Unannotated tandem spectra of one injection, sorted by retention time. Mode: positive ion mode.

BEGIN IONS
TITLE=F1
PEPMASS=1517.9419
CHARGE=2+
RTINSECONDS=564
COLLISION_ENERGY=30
278.941 150
304.184 128
304.226 358
461.206 117
597.192 386
599.210 170
619.172 358
899.414 572
901.438 598
1517.938 999
END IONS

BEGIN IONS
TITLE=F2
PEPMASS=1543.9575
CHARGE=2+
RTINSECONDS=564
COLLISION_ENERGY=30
278.941 225
304.192 178
304.232 115
597.199 339
619.168 99
899.415 244
901.428 113
925.426 139
927.443 320
1543.957 999
END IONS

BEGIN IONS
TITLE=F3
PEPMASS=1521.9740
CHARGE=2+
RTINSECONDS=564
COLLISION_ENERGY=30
81.070 147
198.975 258
278.940 829
296.952 341
304.214 399
627.529 157
895.435 133
921.453 162
923.469 297
1521.977 999
END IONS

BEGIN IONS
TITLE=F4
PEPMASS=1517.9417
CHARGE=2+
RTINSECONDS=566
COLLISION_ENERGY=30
278.941 225
304.195 276
461.199 131
597.194 316
599.213 112
619.174 132
899.411 431
901.433 394
1517.937 999
2691.491 90
END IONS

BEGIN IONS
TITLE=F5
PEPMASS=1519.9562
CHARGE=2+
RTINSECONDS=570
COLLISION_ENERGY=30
278.941 167
304.221 131
461.202 110
463.218 123
597.196 262
599.211 366
621.193 200
901.434 999
1239.712 65
1519.957 941
END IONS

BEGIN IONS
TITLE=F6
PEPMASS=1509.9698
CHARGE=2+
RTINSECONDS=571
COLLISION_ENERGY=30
81.070 186
198.974 275
278.939 999
296.951 243
304.199 415
897.461 205
901.434 473
902.441 217
1519.928 199
1520.954 173
END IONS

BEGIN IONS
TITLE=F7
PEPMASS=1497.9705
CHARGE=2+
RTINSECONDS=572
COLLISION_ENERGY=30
81.070 151
95.085 126
198.974 223
278.941 654
296.951 326
601.518 476
743.455 118
879.456 309
897.463 555
1497.975 999
END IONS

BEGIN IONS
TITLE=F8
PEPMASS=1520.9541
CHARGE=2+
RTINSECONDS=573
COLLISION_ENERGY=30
278.940 209
461.204 112
463.217 130
597.195 207
599.211 272
619.175 112
621.192 124
901.433 577
902.437 485
1520.954 999
END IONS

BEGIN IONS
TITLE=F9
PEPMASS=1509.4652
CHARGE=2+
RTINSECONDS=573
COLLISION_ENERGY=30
198.974 720
278.942 999
461.202 260
597.193 253
599.210 571
601.517 482
897.458 516
901.431 955
1497.959 474
1519.935 617
END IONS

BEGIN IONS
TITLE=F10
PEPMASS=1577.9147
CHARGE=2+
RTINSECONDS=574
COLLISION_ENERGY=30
82.155 116
174.787 125
216.144 125
304.219 529
409.112 118
599.211 209
618.852 134
711.044 117
901.427 999
1519.953 473
END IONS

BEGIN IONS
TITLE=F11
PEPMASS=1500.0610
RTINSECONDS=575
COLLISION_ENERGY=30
81.070 546
198.974 474
274.969 596
278.941 999
296.951 380
304.213 455
601.518 500
602.519 468
898.462 578
899.467 402
END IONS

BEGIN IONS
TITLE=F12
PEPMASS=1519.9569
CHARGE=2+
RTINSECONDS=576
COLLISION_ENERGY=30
278.941 192
463.219 150
597.198 244
599.211 281
619.175 147
621.195 168
899.410 106
901.434 941
903.446 124
1519.958 999
END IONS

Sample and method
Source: Homo sapiens
Instrument: Thermo Q Exactive HF hybrid Orbitrap
Run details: time: 12 days; material: iPSC-derived cardiomyocytes; genotype: HADHA mutant; mass range: highmz; treatment: fatty acid supplementation; method: reversed phase C18, positive mode
Data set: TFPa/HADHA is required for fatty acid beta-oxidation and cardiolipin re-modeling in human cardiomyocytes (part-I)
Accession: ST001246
